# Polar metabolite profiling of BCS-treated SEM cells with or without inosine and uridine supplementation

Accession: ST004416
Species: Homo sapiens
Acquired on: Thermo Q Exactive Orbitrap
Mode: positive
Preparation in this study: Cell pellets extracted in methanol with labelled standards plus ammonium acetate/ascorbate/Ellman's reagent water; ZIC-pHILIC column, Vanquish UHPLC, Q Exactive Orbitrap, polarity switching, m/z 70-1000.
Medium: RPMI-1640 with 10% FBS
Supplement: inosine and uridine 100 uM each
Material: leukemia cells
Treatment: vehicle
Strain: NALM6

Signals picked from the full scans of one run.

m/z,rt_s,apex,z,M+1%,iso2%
441.103,380,4.1e5,-,-,-
347.097,380,2.6e5,-,-,-
262.063,380,2.1e5,-,-,-
354.102,380,1.9e5,-,-,-
277.055,380,1.8e5,-,-,-
302.086,380,1.8e5,-,-,-
582.147,380,1.8e5,-,-,-
310.111,380,1.7e5,-,-,-
129.064,380,1.7e5,-,-,-
186.095,380,1.5e5,-,-,-
231.061,380,1.0e5,-,-,-
289.072,381,8.1e5,-,-,-
172.060,381,6.9e5,-,-,-
156.074,381,6.0e5,-,-,-
164.055,381,5.4e5,-,-,-
209.044,381,5.3e5,-,-,-
201.087,381,4.9e5,-,-,-
103.039,381,4.3e5,-,-,-
173.081,381,4.2e5,-,-,-
183.029,381,3.9e5,-,-,-
113.023,381,3.8e5,-,-,-
241.117,381,3.8e5,-,-,-
256.092,381,3.7e5,-,-,-
85.028,381,3.3e5,-,-,-
144.096,381,2.9e5,-,-,-
184.060,381,2.8e5,-,-,-
142.096,381,2.7e5,-,-,-
173.044,381,2.4e5,-,-,-
453.173,381,2.3e5,-,-,-
230.113,381,2.1e5,-,-,-
228.050,381,1.9e5,-,-,-
71.013,381,1.8e5,-,-,-
126.055,381,1.7e5,-,-,-
336.165,381,1.6e5,-,-,-
242.066,381,1.5e5,-,-,-
221.113,382,9.6e5,-,-,-
127.076,382,8.8e5,-,-,-
116.067,382,7.1e5,-,-,-
149.044,382,4.8e5,-,-,-
555.112,382,3.9e5,-,-,-
194.102,382,3.6e5,-,-,-
87.044,382,2.9e5,-,-,-
308.133,382,2.7e5,-,-,-
167.034,382,2.1e5,-,-,-
294.116,382,1.6e5,-,-,-
390.139,382,1.6e5,-,-,-
114.055,382,1.5e5,-,-,-
123.080,382,1.5e5,-,-,-
500.082,382,1.5e5,-,-,-
97.028,382,1.4e5,-,-,-
203.062,382,1.2e5,-,-,-
399.146,383,6.7e5,-,-,-
147.044,383,5.5e5,-,-,-
389.119,383,4.9e5,-,-,-
116.105,383,3.7e5,-,-,-
377.088,383,2.6e5,-,-,-
91.054,383,2.3e5,-,-,-
155.034,383,2.3e5,-,-,-
515.121,383,2.2e5,-,-,-
271.062,383,2.1e5,-,-,-
280.074,383,2.0e5,-,-,-
118.065,383,2.0e5,-,-,-
747.571,383,1.8e5,-,-,-
570.457,383,1.6e5,-,-,-
811.602,383,1.6e5,-,-,-
179.034,383,1.5e5,-,-,-
136.039,383,1.4e5,-,-,-
263.087,384,4.3e5,-,-,-
263.191,384,3.3e5,-,-,-
119.081,384,3.2e5,-,-,-
185.044,384,2.6e5,-,-,-
198.089,384,2.4e5,-,-,-
533.131,384,2.3e5,-,-,-
288.076,384,2.2e5,-,-,-
139.039,384,1.7e5,-,-,-
813.618,384,1.7e5,-,-,-
234.077,384,1.6e5,-,-,-
703.010,384,1.5e5,-,-,-
274.103,386,6.3e5,-,-,-
400.254,386,2.3e5,-,-,-
156.102,386,1.7e5,-,-,-
161.092,386,1.6e5,-,-,-
203.055,386,1.5e5,-,-,-
410.128,386,1.1e5,-,-,-
367.049,387,5.1e5,-,-,-
116.037,387,4.9e5,-,-,-
262.961,387,3.2e5,-,-,-
73.028,387,2.2e5,-,-,-
681.027,387,1.1e5,-,-,-
262.092,388,5.8e5,-,-,-
323.108,388,5.2e5,-,-,-
171.077,388,5.1e5,-,-,-
119.034,388,3.6e5,-,-,-
719.576,388,2.0e5,-,-,-
101.023,388,1.9e5,-,-,-
213.160,388,1.0e5,-,-,-
814.462,389,5.1e5,1,41,-
150.076,390,3.0e5,-,-,-
328.106,390,3.0e5,-,-,-
206.066,390,2.9e5,-,-,-
